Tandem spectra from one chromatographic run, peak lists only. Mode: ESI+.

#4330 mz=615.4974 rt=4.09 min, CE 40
190.9034 10
215.1892 11
300.9578 29
366.0635 11
615.4946 100

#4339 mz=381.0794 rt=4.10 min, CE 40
90.9133 9
216.9150 100
300.9633 30
381.0750 63

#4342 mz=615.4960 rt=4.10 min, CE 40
52.9227 10
93.0704 12
109.0731 10
300.9421 38
300.9862 34
589.7794 12
612.2330 12
615.4931 100

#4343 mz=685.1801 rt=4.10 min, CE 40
215.1946 81
215.2211 100
270.0567 15
300.9388 16
300.9735 38

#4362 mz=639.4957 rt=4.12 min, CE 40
68.9535 15
89.8949 16
163.8699 15
217.9846 100
261.3133 16
300.9730 22
498.5498 17
639.4924 93

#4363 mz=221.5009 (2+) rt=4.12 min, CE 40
58.0658 100
90.9481 4
104.1073 15
130.0651 6
148.0756 7
157.0760 4
158.0602 10
160.0759 5
175.0869 17
300.9777 4

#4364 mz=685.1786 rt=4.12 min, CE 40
55.2285 10
62.3786 12
73.7578 9
85.4066 10
99.4983 11
134.6772 10
140.3504 10
216.2098 100
300.9606 22
404.3896 10

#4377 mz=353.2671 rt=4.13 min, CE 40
71.8909 24
90.9140 27
215.0593 26
215.0971 57
215.1397 82
219.7668 27
300.9723 33
353.2666 100

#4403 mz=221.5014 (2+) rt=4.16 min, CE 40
58.0658 100
74.0606 5
104.1072 12
130.0652 6
148.0754 6
157.0759 5
158.0599 9
160.0754 6
175.0865 16
213.3360 17

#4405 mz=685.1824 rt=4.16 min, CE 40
215.1735 100
255.0766 10
300.9654 33
685.1758 22

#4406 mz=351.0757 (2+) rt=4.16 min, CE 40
62.3926 17
69.0341 12
97.0290 18
143.0021 10
169.0271 12
215.1414 100
256.0513 49
256.5535 12
300.9639 33
473.1588 10

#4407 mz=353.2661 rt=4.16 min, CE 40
175.9470 25
226.8930 27
228.8818 28
298.2753 25
300.9673 100
353.2657 95

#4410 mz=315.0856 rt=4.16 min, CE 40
74.0240 12
127.8382 13
127.8815 12
264.8298 16
300.0613 15
300.9746 15
315.0837 100

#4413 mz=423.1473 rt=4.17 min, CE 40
140.8893 2
170.1533 2
185.0232 2
209.8325 2
261.0947 3
294.7511 2
300.9559 4
423.1468 100

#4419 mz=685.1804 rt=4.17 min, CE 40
180.8013 37
258.9660 36
300.9618 100
352.7978 31
392.0218 38
449.4529 34
474.1012 34
656.4936 40
677.2294 38
685.1821 70

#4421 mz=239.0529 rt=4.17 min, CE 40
57.0705 63
67.0547 58
84.9602 78
181.9167 79
199.9271 60
210.8838 42
220.9069 56
224.9272 68
228.8970 39
239.0527 100

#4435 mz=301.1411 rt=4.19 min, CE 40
69.9429 19
131.1031 26
181.0503 23
220.8561 100
230.0569 25
258.0539 30
273.0279 59

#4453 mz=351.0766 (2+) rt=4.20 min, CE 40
62.4227 13
97.0288 10
115.0391 10
158.9972 8
190.0317 9
213.8410 14
213.8662 100
256.0520 33
300.9444 15
300.9845 11

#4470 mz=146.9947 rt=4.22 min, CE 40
52.9639 57
62.3707 100
70.4622 54
90.9476 89
118.4233 52
135.0130 57

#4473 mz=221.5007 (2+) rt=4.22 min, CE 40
58.0659 100
90.9479 4
104.1074 13
130.0652 6
132.0443 3
148.0758 5
157.0760 5
158.0603 9
160.0757 6
175.0870 16

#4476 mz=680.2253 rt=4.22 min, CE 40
51.9235 45
61.8986 49
69.0335 41
272.9687 49
300.9221 55
300.9740 100
573.3524 47

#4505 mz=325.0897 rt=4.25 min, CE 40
58.9990 6
71.8849 6
111.0568 8
123.8747 7
167.0856 10
215.9777 74
217.8063 7
236.8065 6
300.9699 12
325.0897 100

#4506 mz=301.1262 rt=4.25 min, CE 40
84.9603 23
215.9421 48
215.9685 100
258.0530 20
273.0287 28
286.0472 22

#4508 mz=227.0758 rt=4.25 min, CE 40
55.9351 35
130.9818 11
144.9976 15
167.0698 9
183.9122 100
185.0290 10
201.9227 49
203.9383 9
213.9225 12
219.9338 13

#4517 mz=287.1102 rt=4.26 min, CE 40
55.9350 7
70.0656 7
81.0339 11
98.0603 7
133.0287 7
226.8943 7
261.8881 12
273.8888 10
287.1083 100

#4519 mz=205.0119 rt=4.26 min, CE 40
58.0658 100
108.0810 3
146.0599 4
190.9963 5
205.0128 4

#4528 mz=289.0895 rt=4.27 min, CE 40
55.9351 7
57.0707 28
84.9602 7
90.9773 16
171.1382 44
174.0077 7
174.0387 85
210.9289 8
217.1515 61
289.0899 100

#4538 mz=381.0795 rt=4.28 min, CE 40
54.9322 10
217.2019 100
242.1161 11
300.9463 14
300.9782 17
381.0769 62

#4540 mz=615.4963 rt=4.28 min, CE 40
53.9147 7
109.9103 10
214.1435 100
214.1697 39
286.9069 9
300.9744 36
615.4951 96

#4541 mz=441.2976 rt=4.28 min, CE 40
84.0513 15
131.0466 16
300.9600 35
441.2942 100

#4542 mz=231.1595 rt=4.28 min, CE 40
55.9352 26
70.0658 14
144.0918 14
183.9122 64
201.9221 28
203.9389 14
213.9227 51
217.9533 22
217.9884 19
231.1608 100

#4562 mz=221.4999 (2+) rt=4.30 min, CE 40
58.0659 100
104.1074 12
130.0654 7
148.0756 8
157.0764 7
158.0601 13
160.0756 6
175.0870 19
203.0829 5
300.9568 5

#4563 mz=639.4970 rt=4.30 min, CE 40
78.0748 11
217.7950 100
300.9655 24
315.8546 13
639.5018 75

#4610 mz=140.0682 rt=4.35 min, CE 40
125.0234 100
129.1334 67
130.9820 80

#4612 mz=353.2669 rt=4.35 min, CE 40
91.0773 27
142.9856 32
300.9595 65
353.2663 100

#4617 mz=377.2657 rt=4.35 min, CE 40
94.1049 15
215.1994 100
215.2256 60
300.9785 28
377.2649 51

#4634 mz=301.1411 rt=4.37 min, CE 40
84.9599 65
181.0490 51
196.0482 40
250.7390 40
258.0528 82
273.0300 100
286.0479 88

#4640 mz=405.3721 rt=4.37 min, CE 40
57.0707 37
71.0864 17
80.9053 13
300.9600 55
405.3755 100

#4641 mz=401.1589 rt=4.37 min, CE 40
71.0284 29
122.2448 31
172.5863 36
214.5131 96
214.5543 100
214.5936 43
221.5248 73
221.5466 63
300.9662 48
383.1411 44

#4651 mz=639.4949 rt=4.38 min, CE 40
126.0611 10
215.8124 100
300.9627 32
358.4070 12
389.2628 10
455.8334 11
639.4966 70

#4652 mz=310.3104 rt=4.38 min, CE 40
57.0708 36
69.0706 31
83.0862 33
208.8825 34
215.7717 34
215.8127 56
219.8702 61
220.8689 32
277.8747 25
310.3112 100

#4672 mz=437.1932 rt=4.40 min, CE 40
55.9245 7
149.9784 9
180.9219 8
214.7683 100
214.7935 15
233.1355 9
300.9599 28

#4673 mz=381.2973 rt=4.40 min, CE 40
150.9755 6
213.8605 100
300.9791 20
353.9521 6
366.8467 6
381.2972 18

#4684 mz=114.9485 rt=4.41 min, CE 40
56.9429 90
59.8173 82
62.3627 79
71.8358 91
75.6496 89
96.9374 100
99.7829 90

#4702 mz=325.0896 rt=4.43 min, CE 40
67.0547 4
84.9601 4
96.0518 4
171.8563 4
208.8840 4
215.9589 9
215.9846 37
300.9493 7
325.0895 100

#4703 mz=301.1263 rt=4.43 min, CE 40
84.9599 10
93.0682 10
111.0445 10
210.8622 9
215.9124 100
258.0513 20
273.0275 14
286.0480 17
291.0403 14

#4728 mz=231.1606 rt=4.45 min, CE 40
55.9352 26
84.9603 13
183.9122 67
199.9442 11
201.9226 27
203.9389 14
213.9230 30
217.1088 23
217.9540 20
231.1603 100

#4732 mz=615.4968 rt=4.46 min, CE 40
207.7856 9
219.8902 51
225.0633 9
567.2686 11
615.4958 100

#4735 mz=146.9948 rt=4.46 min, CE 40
90.9483 100
92.9324 47
135.1608 51
142.1059 53

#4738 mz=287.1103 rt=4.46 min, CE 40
55.9351 9
70.0656 5
81.0340 7
84.9603 7
91.9208 4
183.9130 5
208.8837 4
226.8941 6
261.8906 9
287.1093 100

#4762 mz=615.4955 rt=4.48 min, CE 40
74.9388 13
90.0046 16
240.1820 15
300.9401 15
301.0043 18
615.4921 100

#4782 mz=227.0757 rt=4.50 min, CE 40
55.9351 33
90.9772 11
167.0703 20
168.9246 9
181.0497 10
183.9123 100
201.9230 47
203.9384 12
213.9225 12
219.9337 15

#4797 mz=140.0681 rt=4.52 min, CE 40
61.0740 42
71.0054 46
89.0516 37
97.0292 40
116.9660 50
125.0230 100
130.9813 50

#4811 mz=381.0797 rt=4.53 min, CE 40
74.9507 26
300.9684 60
348.9427 26
381.0808 100

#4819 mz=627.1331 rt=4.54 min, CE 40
55.5430 15
57.8622 12
62.3640 15
81.1432 13
91.0187 14
127.0378 17
217.6000 100
227.5540 12
300.9669 31

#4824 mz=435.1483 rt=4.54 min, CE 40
55.9350 6
273.0940 12
300.9685 13
354.8151 7
355.1097 7
425.8287 8
435.1464 100

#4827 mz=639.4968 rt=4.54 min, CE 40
97.0353 8
154.1079 8
155.9167 6
170.8941 6
214.2567 100
226.0680 6
300.9428 10
300.9815 14
639.4987 35

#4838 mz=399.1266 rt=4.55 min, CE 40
73.0896 7
136.0618 61
268.1039 9
300.9414 23
300.9833 24
399.1280 100

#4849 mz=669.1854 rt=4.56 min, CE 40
123.9728 11
176.1323 10
216.0898 100
300.9629 25
302.7575 9
305.0844 12
434.9072 11
488.9261 11
669.1833 31

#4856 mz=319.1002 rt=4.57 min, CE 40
55.9353 4
84.9602 5
85.0289 5
154.9805 4
157.0475 14
203.0529 5
273.0945 10
300.9666 8
319.0988 100

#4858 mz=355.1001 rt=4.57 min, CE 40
73.0474 8
81.0705 10
116.9054 10
168.1552 10
176.0717 16
196.9549 20
211.9759 11
300.9638 39
351.6564 10
355.1020 100

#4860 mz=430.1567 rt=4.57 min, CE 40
117.0551 10
136.0619 92
152.0566 100
300.9720 41

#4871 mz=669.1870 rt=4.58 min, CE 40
67.0994 11
97.0876 9
98.1146 8
123.9657 9
177.8338 8
215.8078 100
300.9462 12
300.9794 17
545.5876 10
669.1814 37

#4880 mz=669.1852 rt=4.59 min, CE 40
109.8922 11
214.1965 100
214.2229 71
240.7663 12
300.9418 26
300.9811 17
305.0834 14
533.5866 11
669.1835 39

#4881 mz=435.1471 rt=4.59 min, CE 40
118.0839 3
142.0518 3
157.1729 3
188.8749 3
191.0713 5
204.9550 3
248.0695 3
273.0941 6
300.9584 9
435.1468 100

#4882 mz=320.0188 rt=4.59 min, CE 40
55.9351 43
109.0288 53
141.0547 79
188.0551 100
203.1510 65
234.9905 58
274.0972 42
292.0240 57
300.9639 73
320.0192 94

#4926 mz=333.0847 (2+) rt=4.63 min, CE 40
97.0289 23
171.0640 30
174.1491 26
216.4845 100
234.9914 32
236.0447 55
242.0558 37
252.0579 24
300.9435 23
300.9807 27

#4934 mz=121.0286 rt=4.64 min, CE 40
58.9432 9
82.0010 5
84.9602 100
88.9530 15
91.9405 6
93.0453 6
97.0078 15
102.9705 10
106.9648 5
111.0235 21

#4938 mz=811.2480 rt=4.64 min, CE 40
94.9065 44
160.9114 54
217.9834 47
300.9368 97
300.9834 100
506.8332 46
811.2429 58

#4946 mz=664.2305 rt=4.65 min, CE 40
62.3845 10
64.3761 8
97.0282 11
105.4780 9
147.5640 8
163.2254 10
215.6583 100
300.9723 28
385.3402 10

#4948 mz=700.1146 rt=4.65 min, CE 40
110.2697 15
198.2842 16
215.6310 100
215.6578 61
277.6956 19
290.2242 18
300.9608 45

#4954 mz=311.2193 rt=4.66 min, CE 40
104.9924 4
150.0556 7
152.0707 3
180.0883 5
181.0643 7
196.0216 7
226.7512 3
297.8893 3
300.9694 8
311.2191 100

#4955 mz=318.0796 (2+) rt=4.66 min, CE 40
85.0288 9
98.9757 10
157.0471 15
158.9966 11
216.3785 22
237.0524 18
242.0539 13
263.0604 9
273.0930 9
318.0784 100

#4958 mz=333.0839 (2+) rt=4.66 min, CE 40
98.9755 16
171.0629 26
215.8183 13
215.8434 47
219.0190 17
236.0437 29
242.0553 17
252.0581 18
300.9510 13
333.0812 100

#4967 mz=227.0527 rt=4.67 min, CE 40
55.9352 13
149.0597 15
167.0701 100
168.9247 7
177.0546 29
181.0491 10
183.9122 28
201.9226 16
209.0798 13
216.1036 9

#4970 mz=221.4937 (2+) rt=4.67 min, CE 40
55.9352 4
58.0658 100
104.1073 9
111.0806 4
148.0755 6
160.0755 6
161.9606 7
175.0870 8
179.9716 4
215.9645 7

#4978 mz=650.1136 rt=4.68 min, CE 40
234.9891 26
300.9692 100
326.0065 34
347.0886 21
348.0986 24
378.0256 46
379.0334 26
398.8212 20
510.1519 19
645.6296 20

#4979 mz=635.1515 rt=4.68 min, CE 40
56.0641 6
127.8278 7
178.2054 7
189.7896 7
201.0074 10
219.0185 11
279.0408 9
282.2920 8
300.9467 10
635.1580 100

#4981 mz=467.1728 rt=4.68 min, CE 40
280.8167 4
300.9514 7
300.9888 4
305.1200 4
330.1389 3
336.8075 4
382.8117 3
383.2084 4
422.8069 10
467.1759 100

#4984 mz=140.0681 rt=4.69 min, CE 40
50.4528 70
51.6065 69
62.3495 100
63.0652 67
78.2613 59
79.5248 62
88.1570 62
114.1245 64

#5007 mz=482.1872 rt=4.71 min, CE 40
85.0290 100
97.0287 20
109.0287 62
127.0391 23
140.0679 20
141.0550 63
145.0501 51
163.0604 21
219.1987 77
482.1932 51

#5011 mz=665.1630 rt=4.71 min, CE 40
98.9758 8
268.8773 6
300.9616 34
348.0099 6
372.2095 6
447.0642 6
665.1678 100

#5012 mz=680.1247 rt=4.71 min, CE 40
50.0537 23
153.1976 25
211.9763 40
234.9892 41
253.9903 27
300.9536 43
356.0179 100
457.8502 31

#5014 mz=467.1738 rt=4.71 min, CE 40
51.9066 4
51.9089 3
94.0004 3
258.2681 2
300.9537 7
335.0945 6
336.8048 3
422.8051 4
467.1758 100

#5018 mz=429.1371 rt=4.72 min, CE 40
85.0290 1
100.8814 1
106.0289 1
124.0396 1
136.0614 2
268.0806 1
286.0948 1
300.9651 1
411.1253 2
429.1363 100

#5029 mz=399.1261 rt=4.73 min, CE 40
136.0620 2
173.0429 1
268.1039 1
381.1178 2
399.1263 100

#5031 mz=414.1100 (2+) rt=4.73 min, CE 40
85.0289 11
182.0338 14
219.0175 12
236.0442 13
242.0546 13
263.0601 10
300.9610 12
323.0811 11
333.0836 20
414.1089 100

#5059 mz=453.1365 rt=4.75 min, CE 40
98.9753 5
202.7964 3
214.0073 3
214.0454 18
214.0829 5
219.0178 4
279.0401 6
300.9480 6
333.0836 19
453.1346 100

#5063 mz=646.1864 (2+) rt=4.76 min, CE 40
97.0288 9
127.0392 10
145.0495 9
219.0180 10
236.0443 24
242.0544 14
252.0570 13
333.0836 100
333.5853 21
646.1859 26

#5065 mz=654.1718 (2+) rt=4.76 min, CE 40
97.0288 42
127.0385 58
140.0466 72
145.0494 83
163.0601 34
234.9900 72
277.0012 93
300.9791 50
519.0785 40
681.1352 100

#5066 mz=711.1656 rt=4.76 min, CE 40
98.9756 15
158.9969 15
201.0076 15
214.2210 100
219.0181 31
237.0291 16
261.0286 26
279.0387 32
300.9453 13
665.1585 45

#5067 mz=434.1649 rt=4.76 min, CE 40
85.0290 31
97.0287 9
110.0603 64
127.0390 10
134.0602 8
145.0498 12
152.0709 7
254.1022 8
272.1133 16
434.1628 100

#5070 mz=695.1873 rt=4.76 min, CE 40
76.0413 48
245.0502 72
251.0763 49
290.8869 42
300.9242 48
300.9785 100
387.0051 47

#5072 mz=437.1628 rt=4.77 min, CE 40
213.8037 3
275.1100 2
300.9466 1
437.1624 100

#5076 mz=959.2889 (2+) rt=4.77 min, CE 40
207.1383 18
242.0584 21
300.9719 100
333.0842 64
646.1824 83
646.6870 21
709.7131 43
1157.9576 23
1421.7100 20
1777.6943 22

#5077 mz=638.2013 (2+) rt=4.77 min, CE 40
97.0288 35
127.0389 43
141.0547 31
145.0496 42
244.0681 49
245.0505 67
300.9683 100
325.0947 84
325.5955 23
649.1786 71

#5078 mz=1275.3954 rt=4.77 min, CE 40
103.0360 10
215.1972 100
299.1823 9
300.9646 28
358.8668 10
480.3279 8
582.1724 10
649.1946 31
993.6868 9
1088.8334 10

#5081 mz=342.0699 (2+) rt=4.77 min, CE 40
69.0342 14
85.0290 34
97.0288 15
109.0286 12
127.0394 13
162.1278 48
180.1384 100
215.2895 11
243.9790 11
279.0008 15

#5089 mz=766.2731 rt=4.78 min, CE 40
87.9175 6
140.0682 100
300.9383 21
300.9832 33
473.3999 8
622.0837 6
709.8052 14

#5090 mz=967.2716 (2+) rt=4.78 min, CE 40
155.3499 20
300.9488 100
709.7060 39
719.0499 23

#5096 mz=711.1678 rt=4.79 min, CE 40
98.9757 19
216.0563 100
219.0180 38
234.9909 42
261.0283 31
276.9997 37
279.0397 35
300.9677 23
387.0334 22
665.1583 38

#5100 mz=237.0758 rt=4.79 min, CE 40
91.0546 14
103.0546 19
121.0650 37
131.0490 20
131.0856 19
149.0596 29
177.0547 61
205.0496 57
209.0807 35
237.0780 100

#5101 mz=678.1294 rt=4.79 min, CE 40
201.0374 20
213.9463 57
213.9724 100
300.9540 37
347.0945 38
354.0229 25
363.0898 24
365.1031 53
421.1298 18
509.1452 22

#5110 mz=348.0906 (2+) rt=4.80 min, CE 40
98.9757 10
139.0390 10
158.9966 9
171.0652 8
219.0176 13
242.0547 17
251.0493 7
263.0600 8
267.0624 15
348.0885 100

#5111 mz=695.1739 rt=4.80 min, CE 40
106.0646 6
201.0085 6
219.0182 16
237.0282 5
261.0299 7
279.0398 10
300.9387 7
300.9803 20
525.1163 9
695.1790 100

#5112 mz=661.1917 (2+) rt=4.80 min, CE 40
171.0656 11
219.0172 12
242.0539 23
267.0623 12
279.0385 15
300.9425 13
333.0831 42
348.0891 100
348.5889 28
661.1937 38

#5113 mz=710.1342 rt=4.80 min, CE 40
215.2229 100
216.9813 13
234.9898 18
277.0011 10
300.9758 20
379.0316 10
386.0298 40
493.9959 8
523.0592 9
665.1554 10

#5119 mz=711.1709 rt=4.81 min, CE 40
158.9745 52
216.9806 39
219.0186 54
234.9909 100
261.0282 39
277.0014 97
279.0381 73
379.0331 54
549.0871 42
665.1624 87

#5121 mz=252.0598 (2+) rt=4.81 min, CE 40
85.0289 12
98.9757 22
127.0389 12
136.0618 35
158.9967 12
182.0336 28
215.4264 20
236.5484 16
237.0514 13
252.0561 100

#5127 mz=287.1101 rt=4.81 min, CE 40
87.9774 2
287.1097 100

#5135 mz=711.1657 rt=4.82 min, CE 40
158.9742 53
216.9797 37
219.0184 60
234.9893 100
277.0001 97
279.0387 50
300.9630 61
379.0291 48
549.0892 42
665.1616 50

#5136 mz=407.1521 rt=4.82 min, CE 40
65.9781 1
70.0658 2
72.0813 1
85.0285 2
165.0750 2
261.0950 3
300.9776 2
407.1522 100

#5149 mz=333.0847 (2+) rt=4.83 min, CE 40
97.0287 37
98.9756 48
139.0840 49
158.9964 37
182.0334 65
219.0173 50
236.0438 100
242.0545 86
252.0568 85
263.0596 55

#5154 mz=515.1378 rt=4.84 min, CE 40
84.0812 6
98.9762 3
125.8669 3
201.0373 3
203.0531 3
215.7979 28
300.9626 9
347.0942 40
515.1399 100

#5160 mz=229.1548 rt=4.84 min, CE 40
58.0658 3
60.0815 4
70.0657 16
71.0498 3
72.0813 3
99.0444 5
114.1027 6
142.0862 22
170.1176 5
229.1532 100

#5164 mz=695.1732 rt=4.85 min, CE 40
201.0092 10
215.9378 67
219.0177 17
261.0269 8
265.2219 8
289.2107 7
300.9586 15
525.1039 9
615.0140 9
695.1782 100

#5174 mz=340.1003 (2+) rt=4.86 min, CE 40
85.0289 3
97.0286 3
104.9928 3
171.0654 4
205.0464 3
216.3083 7
216.3349 4
259.0740 4
300.9601 3
340.1006 100

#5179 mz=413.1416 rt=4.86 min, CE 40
70.0658 3
97.0290 3
98.9759 5
110.0709 2
110.9757 3
158.9974 3
219.0191 5
300.9657 5
333.0844 3
413.1415 100

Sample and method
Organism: Triticum aestivum
Mass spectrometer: Thermo Q Exactive HF-X Orbitrap
Sample: material: grain; method: positive polarity, C18; extract: 80% methanol; strain: Zhoumai 22; cultivar: ZM22; sample source: wheat grains
Study: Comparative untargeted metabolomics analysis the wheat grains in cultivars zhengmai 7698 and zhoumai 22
